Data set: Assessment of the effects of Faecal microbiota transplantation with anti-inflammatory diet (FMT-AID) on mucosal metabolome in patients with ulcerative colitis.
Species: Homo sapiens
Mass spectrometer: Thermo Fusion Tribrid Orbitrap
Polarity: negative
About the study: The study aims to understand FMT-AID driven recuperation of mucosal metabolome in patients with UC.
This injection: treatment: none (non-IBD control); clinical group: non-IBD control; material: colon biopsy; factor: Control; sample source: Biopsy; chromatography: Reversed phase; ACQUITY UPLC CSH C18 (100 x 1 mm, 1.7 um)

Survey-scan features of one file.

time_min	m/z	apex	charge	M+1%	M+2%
3.49	221.8427	3.5e4	-	-	-
3.49	179.9363	3.3e4	-	-	-
3.49	210.8800	2.2e4	-	-	-
3.49	315.8338	2.2e4	-	-	-
3.49	125.8731	2.2e4	-	-	-
3.49	219.9314	2.2e4	-	-	-
3.49	325.8628	2.0e4	-	-	-
3.49	105.9359	1.9e4	-	-	-
3.49	136.8632	1.8e4	-	-	-
3.49	182.8967	1.8e4	-	-	-
3.49	142.9533	1.7e4	-	-	-
3.49	275.9065	1.7e4	-	-	-
3.49	236.8782	1.6e4	-	-	-
3.49	220.9089	1.4e4	-	-	-
3.49	174.0021	1.3e4	-	-	-
3.52	123.0087	5.9e4	-	-	-
3.52	227.8946	5.1e4	-	-	-
3.52	371.9017	5.0e4	-	-	-
3.52	326.9040	4.3e4	-	-	-
3.52	259.8166	4.1e4	-	-	-
3.52	238.8751	3.8e4	-	-	-
3.52	194.9244	2.9e4	-	-	-
3.52	156.8948	2.7e4	-	-	-
3.52	310.9317	2.6e4	-	-	-
3.52	309.8800	2.3e4	-	-	-
3.52	226.9183	2.2e4	-	-	-
3.52	402.0119	2.1e4	-	-	-
3.52	277.8772	2.1e4	-	-	-
3.52	375.8788	1.9e4	-	-	-
3.52	254.9173	1.8e4	-	-	-
3.52	289.8860	1.5e4	-	-	-
3.52	126.0197	1.5e4	-	-	-
3.52	240.9032	1.5e4	-	-	-
3.52	166.9243	1.5e4	-	-	-
3.52	311.8341	1.4e4	-	-	-
3.52	226.9278	1.4e4	-	-	-
3.52	187.8888	1.4e4	-	-	-
3.52	191.9363	1.3e4	-	-	-
3.52	378.9190	1.3e4	-	-	-
3.55	145.9308	2.9e5	-	-	-
3.55	146.9386	2.2e5	-	-	-
3.55	180.9732	5.7e4	-	-	-
3.55	307.8566	5.4e4	-	-	-
3.55	352.8543	5.3e4	-	-	-
3.55	157.9010	4.3e4	-	-	-
3.55	185.8455	3.8e4	-	-	-
3.55	207.0513	3.3e4	-	-	-
3.55	230.8433	2.8e4	-	-	-
3.55	236.9268	2.7e4	-	-	-
3.55	218.8173	2.7e4	-	-	-
3.55	220.8145	2.5e4	-	-	-
3.55	316.9486	2.4e4	-	-	-
3.55	199.8996	2.3e4	-	-	-
3.55	288.8577	2.2e4	-	-	-
3.55	320.8869	1.8e4	-	-	-
3.55	158.8932	1.7e4	-	-	-
3.55	187.8739	1.5e4	-	-	-
3.55	248.9040	1.5e4	-	-	-
3.55	188.8878	1.5e4	-	-	-
3.55	187.9039	1.3e4	-	-	-
3.58	148.0615	2.3e5	1	6	-
3.58	155.8741	9.9e4	-	-	-
3.58	142.9138	8.8e4	-	-	-
3.58	258.9163	8.1e4	-	-	-
3.58	197.9025	7.4e4	-	-	-
3.58	231.8715	2.2e4	-	-	-
3.58	189.8582	2.2e4	-	-	-
3.58	134.8661	2.1e4	-	-	-
3.58	180.8787	2.1e4	-	-	-
3.58	263.8527	1.9e4	-	-	-
3.58	328.9042	1.6e4	-	-	-
3.58	148.9188	1.4e4	-	-	-
3.58	424.8189	1.4e4	-	-	-
3.61	239.9033	2.6e5	-	-	-
3.61	103.9202	4.5e4	-	-	-
3.61	178.8805	4.1e4	-	-	-
3.61	142.9962	2.9e4	-	-	-
3.61	190.8885	2.1e4	-	-	-
3.61	304.0680	2.0e4	-	-	-
3.61	628.0578	1.8e4	-	-	-
3.61	317.8310	1.7e4	-	-	-
3.61	237.9080	1.5e4	-	-	-
3.61	201.1246	1.4e4	-	-	-
3.64	183.8484	6.1e4	-	-	-
3.64	259.1304	2.0e4	-	-	-
3.64	210.8674	1.8e4	-	-	-
3.64	130.9836	1.7e4	-	-	-
3.64	286.0574	1.7e4	-	-	-
3.64	143.9353	1.7e4	-	-	-
3.64	267.0988	1.5e4	-	-	-
3.64	291.8750	1.5e4	-	-	-
3.64	218.9825	1.5e4	-	-	-
3.64	166.9753	1.3e4	-	-	-
3.67	213.0382	8.2e4	-	-	-
3.67	307.8910	3.9e4	-	-	-
3.67	127.0401	3.1e4	-	-	-
3.67	157.8724	3.0e4	-	-	-
3.67	159.8939	2.9e4	-	-	-
3.67	237.9306	2.0e4	-	-	-
3.67	244.9760	1.9e4	-	-	-
3.70	237.0917	2.4e5	-	-	-
3.70	158.9786	1.2e5	1	12	-
3.70	347.0276	5.1e4	-	-	-
3.70	266.0900	2.4e4	-	-	-
3.70	491.2119	2.2e4	-	-	-
3.70	148.9390	1.5e4	-	-	-
3.70	99.0451	1.3e4	-	-	-
3.73	302.0665	1.5e5	1	11	27
3.73	329.0858	1.2e5	1	9	-
3.73	451.1216	1.2e5	1	13	-
3.73	134.0472	9.8e4	-	-	-
3.73	378.0986	2.9e4	-	-	-
3.73	506.9743	2.7e4	-	-	-
3.73	460.0289	1.5e4	-	-	-
3.73	236.8865	1.4e4	-	-	-
3.76	272.1509	2.9e4	-	-	-
3.76	587.0313	2.4e4	-	-	-
3.76	304.0346	2.0e4	-	-	-
3.78	384.0335	1.3e5	1	12	-
3.78	347.0573	8.0e4	-	-	-
3.78	184.9858	7.3e4	-	-	-
3.78	430.0391	4.5e4	-	-	-
3.78	491.9635	4.4e4	-	-	-
3.78	452.0212	2.8e4	-	-	-
3.78	460.0192	2.3e4	-	-	-
3.78	544.2386	2.1e4	-	-	-
3.78	189.9317	1.7e4	-	-	-
3.78	445.9819	1.4e4	-	-	-
3.81	445.0083	1.1e5	1	12	-
3.81	348.0387	9.0e4	-	-	-
3.81	347.0506	5.1e4	-	-	-
3.81	466.9901	3.6e4	-	-	-
3.81	363.0487	2.8e4	-	-	-
3.81	710.1001	2.6e4	-	-	-
3.81	426.9814	2.6e4	-	-	-
3.81	504.9978	2.3e4	-	-	-
3.81	415.0166	1.7e4	-	-	-
3.81	420.0102	1.6e4	-	-	-
3.81	362.0381	1.3e4	-	-	-
3.84	446.9661	1.8e5	1	11	17
3.84	237.0885	8.4e4	-	-	-
3.84	347.0534	7.0e4	-	-	-
3.84	513.9455	4.3e4	1	52	-
3.84	432.0187	3.9e4	-	-	-
3.84	308.0933	2.1e4	-	-	-
3.84	509.0942	1.5e4	-	-	-
3.84	385.0175	1.3e4	-	-	-
3.87	237.0917	2.4e5	-	-	-
3.87	437.0102	1.4e5	1	11	-
3.87	445.9578	1.4e5	-	-	-
3.87	166.0147	1.1e5	-	-	-
3.87	415.0282	1.1e5	1	11	-
3.87	303.0557	1.0e5	-	-	-
3.87	445.0178	9.3e4	-	-	-
3.87	695.0891	7.8e4	1	24	-
3.87	404.9993	7.5e4	1	14	-
3.87	122.0248	7.2e4	-	-	-
3.87	430.9933	6.0e4	-	-	-
3.87	414.0442	5.5e4	-	-	-
3.87	187.1089	3.6e4	-	-	-
3.87	384.9967	3.3e4	-	-	-
3.87	466.9998	3.3e4	-	-	-
3.87	541.9462	2.9e4	-	-	-
3.87	717.0711	2.8e4	-	-	-
3.87	160.0616	2.3e4	-	-	-
3.87	690.0936	2.2e4	-	-	-
3.87	86.7600	2.0e4	-	-	-
3.87	486.9590	1.7e4	-	-	-
3.87	669.1147	1.5e4	-	-	-
3.87	599.0988	1.4e4	-	-	-
3.87	86.7608	1.3e4	-	-	-
3.90	347.0284	7.8e4	-	-	-
3.90	440.0127	2.2e4	-	-	-
3.90	489.2326	1.6e4	-	-	-
3.93	317.1000	4.8e4	-	-	-
3.93	147.0664	3.1e4	-	-	-
3.96	267.0828	2.4e5	-	-	-
3.96	451.1220	2.0e5	1	14	-
3.96	325.0331	1.7e5	-	-	-
3.96	413.0057	1.3e5	1	14	39
3.96	182.0461	9.8e4	-	-	-
3.96	637.1049	8.8e4	-	-	-
3.96	397.0326	8.6e4	1	15	23
3.96	625.1255	8.2e4	-	-	-
3.96	352.0521	7.4e4	-	-	-
3.96	468.1121	7.2e4	-	-	-
3.96	441.0932	5.4e4	-	-	-
3.96	479.9850	5.0e4	-	-	-
3.96	461.9776	3.8e4	-	-	-
3.96	406.9943	3.4e4	-	-	-
3.96	593.1148	3.4e4	-	-	-
3.96	89.0259	2.7e4	-	-	-
3.96	293.0707	2.4e4	-	-	-
3.96	331.0674	2.4e4	-	-	-
3.96	349.0562	1.8e4	-	-	-
3.96	75.7855	1.8e4	-	-	-
3.96	417.0009	1.7e4	-	-	-
3.96	256.9557	1.6e4	-	-	-
3.99	596.1729	2.3e5	-	-	-
3.99	586.1439	1.7e5	-	-	-
3.99	385.0106	1.5e5	-	-	-
3.99	366.9997	1.4e5	-	-	-
3.99	588.0676	1.3e5	-	-	-
3.99	267.0848	1.2e5	-	-	-
3.99	598.1520	1.1e5	-	-	-
3.99	267.0636	9.3e4	-	-	-
3.99	635.0817	9.1e4	-	-	-
3.99	573.1301	8.6e4	-	-	-
3.99	357.1063	7.6e4	-	-	-
3.99	633.1235	7.0e4	-	-	-
3.99	313.0800	6.9e4	-	-	-
3.99	267.0871	6.7e4	-	-	-
3.99	302.1365	5.8e4	-	-	-
3.99	387.0242	5.4e4	-	-	-
3.99	633.1344	5.2e4	-	-	-
3.99	351.0358	5.1e4	-	-	-
3.99	66.7683	4.9e4	-	-	-
3.99	66.7689	4.3e4	-	-	-
3.99	343.0905	4.0e4	-	-	-
3.99	381.0553	3.5e4	-	-	-
3.99	591.1117	3.5e4	-	-	-
3.99	381.0673	2.6e4	-	-	-
3.99	410.0019	2.3e4	-	-	-
3.99	641.0566	2.2e4	-	-	-
3.99	379.0883	1.7e4	-	-	-
4.02	350.0728	2.8e5	1	11	-
4.02	328.0909	2.1e5	-	-	-
4.02	318.0620	1.8e5	-	-	-
4.02	630.1338	1.6e5	1	19	-
4.02	403.0497	1.6e5	-	-	-
4.02	572.1490	1.4e5	-	-	-
4.02	345.0812	9.7e4	-	-	-
4.02	267.0609	6.4e4	-	-	-
4.02	283.0823	6.1e4	-	-	-
4.02	380.0531	5.9e4	-	-	-
4.02	380.0619	5.3e4	-	-	-
4.02	427.0084	4.7e4	-	-	-
4.02	610.1273	3.4e4	-	-	-
4.02	400.0213	3.0e4	-	-	-
4.02	267.0920	2.8e4	-	-	-
4.02	652.1159	1.7e4	-	-	-
4.05	235.0829	7.5e4	-	-	-
4.05	418.0607	2.7e4	-	-	-
4.05	320.0519	2.6e4	-	-	-
4.05	330.1316	2.0e4	-	-	-
4.08	547.1216	8.5e4	-	-	-
4.08	240.0520	8.2e4	-	-	-
4.08	441.9717	2.9e4	-	-	-
4.08	251.1045	2.6e4	-	-	-
4.08	110.0249	2.6e4	-	-	-
4.08	215.1407	2.0e4	-	-	-
4.08	641.1351	1.8e4	-	-	-
4.08	408.9522	1.8e4	-	-	-
4.11	627.0890	3.0e5	1	17	-
4.11	275.0661	2.7e5	1	9	-
4.11	419.9896	9.5e4	-	-	-
4.11	146.0614	9.0e4	-	-	-
4.11	418.0314	6.5e4	-	-	-
4.11	444.1391	5.1e4	-	-	-
4.11	192.0340	4.3e4	-	-	-
4.11	352.0013	3.6e4	-	-	-
4.11	307.0037	2.9e4	-	-	-
4.11	215.0930	2.4e4	-	-	-
4.11	205.0358	2.4e4	-	-	-
4.11	440.0135	2.3e4	-	-	-
4.11	418.0983	1.8e4	-	-	-
4.13	313.0407	1.3e5	2	24	-
4.13	144.0458	7.9e4	-	-	-
4.13	649.0711	4.4e4	-	-	-
4.13	411.1905	3.9e4	-	-	-
4.13	258.0394	3.2e4	-	-	-
4.13	163.0615	2.7e4	-	-	-
4.13	320.0745	2.4e4	-	-	-
4.13	408.1544	2.1e4	-	-	-
4.13	317.0465	1.9e4	-	-	-
4.13	440.0232	1.9e4	-	-	-
4.13	373.9836	1.7e4	-	-	-
4.13	452.1696	1.7e4	-	-	-
4.13	449.0988	1.4e4	-	-	-
4.16	117.0559	2.1e5	-	-	-
4.16	261.9794	1.8e5	-	-	-
4.16	199.9789	1.0e5	-	-	-
4.16	668.1128	9.7e4	1	25	-
4.16	258.9623	6.5e4	-	-	-
4.16	260.0244	6.3e4	-	-	-
4.16	216.9817	5.5e4	-	-	-
4.16	307.0346	5.3e4	-	-	-
4.16	690.0951	2.4e4	-	-	-
4.16	478.1524	1.8e4	-	-	-
4.16	236.8868	1.3e4	-	-	-
4.19	497.1162	1.8e5	-	-	-
4.19	446.9670	1.6e5	1	13	15
4.19	369.1319	1.4e5	1	14	-
4.19	465.1053	1.2e5	-	-	-
4.19	492.1245	8.0e4	-	-	-
4.19	347.0313	7.2e4	-	-	-
4.19	695.0906	6.7e4	1	24	-
4.19	430.9942	4.0e4	-	-	-
4.19	369.5917	4.0e4	2	30	-
4.19	189.0675	3.9e4	-	-	-
4.19	740.1914	3.8e4	-	-	-
4.19	116.9311	3.1e4	-	-	-
4.19	466.9912	2.9e4	-	-	-
4.19	304.1237	2.6e4	-	-	-
4.19	412.2586	2.3e4	-	-	-
4.19	406.9979	2.2e4	-	-	-
4.19	453.0777	1.8e4	-	-	-
4.19	350.0485	1.6e4	-	-	-
4.19	498.9824	1.6e4	-	-	-
4.22	251.0796	2.1e5	-	-	-
4.22	415.0292	1.1e5	-	-	-
4.22	437.0112	1.1e5	-	-	-
4.22	445.9588	1.0e5	-	-	-
4.22	373.1019	7.4e4	-	-	-
4.22	405.0003	7.1e4	-	-	-
4.22	347.0515	4.4e4	-	-	-
4.22	360.9717	3.9e4	-	-	-
4.22	283.9038	2.9e4	-	-	-
4.22	465.1762	2.7e4	-	-	-
4.22	355.2364	2.6e4	-	-	-
4.22	105.9605	2.3e4	-	-	-
4.22	426.9823	2.2e4	-	-	-
4.22	717.0733	1.8e4	-	-	-
4.22	308.1629	1.8e4	-	-	-
4.22	541.9474	1.7e4	-	-	-
4.22	364.0394	1.5e4	-	-	-
4.22	364.0281	1.4e4	-	-	-
4.22	486.9602	1.3e4	-	-	-
4.25	475.1342	2.1e5	-	-	-
4.25	257.0790	1.4e5	-	-	-
4.25	320.0730	1.3e5	-	-	-
4.25	303.0847	1.3e5	-	-	-
4.25	315.0849	1.1e5	-	-	-
4.25	331.1638	8.9e4	-	-	-
4.25	332.0750	8.5e4	-	-	-
4.25	303.9147	5.9e4	-	-	-
4.25	372.9753	5.0e4	-	-	-
4.25	241.8834	4.3e4	-	-	-
4.25	241.8929	3.6e4	-	-	-
4.25	491.9646	3.6e4	-	-	-
4.25	513.9467	3.3e4	-	-	-
4.25	137.0359	3.1e4	-	-	-
4.25	205.9365	2.6e4	-	-	-
4.25	211.0018	2.5e4	-	-	-
4.25	514.9551	2.5e4	-	-	-
4.25	307.8918	2.4e4	-	-	-
4.25	174.0412	2.4e4	-	-	-
4.25	157.8724	2.2e4	-	-	-
4.25	173.0459	2.1e4	-	-	-
4.25	418.0985	2.0e4	-	-	-
4.25	504.9992	2.0e4	-	-	-
4.25	257.9146	1.7e4	-	-	-
4.25	175.9599	1.5e4	-	-	-
4.25	143.9357	1.5e4	-	-	-
4.25	130.9839	1.3e4	-	-	-
4.25	112.0041	1.3e4	-	-	-
4.25	199.9000	1.3e4	-	-	-
4.28	231.0453	1.6e5	-	-	-
4.28	285.9097	1.5e5	-	-	-
4.28	186.9042	8.0e4	-	-	-
4.28	343.0491	6.5e4	-	-	-
4.28	391.0172	5.0e4	-	-	-
4.28	305.0189	4.9e4	-	-	-
4.28	171.9473	4.7e4	-	-	-
4.28	229.8750	4.7e4	-	-	-
4.28	185.0573	4.6e4	-	-	-
4.28	335.8924	4.0e4	-	-	-
4.28	146.9237	3.2e4	-	-	-
4.28	265.1205	3.2e4	-	-	-
4.28	361.1747	3.1e4	-	-	-
4.28	352.8549	3.0e4	-	-	-
4.28	278.8295	2.8e4	-	-	-
4.28	252.9172	2.4e4	-	-	-
4.28	194.9249	2.3e4	-	-	-
4.28	280.8265	1.9e4	-	-	-
4.28	320.8878	1.7e4	-	-	-
4.28	189.9321	1.6e4	-	-	-
4.28	277.1205	1.6e4	-	-	-
4.28	309.1106	1.5e4	-	-	-
4.28	165.8948	1.4e4	-	-	-
4.28	277.8778	1.3e4	-	-	-
4.31	221.9476	2.6e5	-	-	-
4.31	146.9389	2.4e5	-	-	-
4.31	239.9039	2.2e5	-	-	-
4.31	129.9364	1.4e5	-	-	-
4.31	158.9789	1.4e5	1	10	-
4.31	363.0362	1.4e5	-	-	-
4.31	279.0997	1.4e5	-	-	-
4.31	255.0455	1.3e5	-	-	-
4.31	225.8980	1.2e5	-	-	-
4.31	433.1249	8.3e4	-	-	-
4.31	242.9444	8.2e4	-	-	-
4.31	164.9570	8.1e4	-	-	-
4.31	324.0332	8.1e4	-	-	-
4.31	258.9170	7.8e4	-	-	-
4.31	414.0450	6.7e4	-	-	-
4.31	142.9142	6.4e4	-	-	-
4.31	418.9812	6.2e4	-	-	-
4.31	102.9490	5.8e4	-	-	-
4.31	164.9479	5.6e4	-	-	-
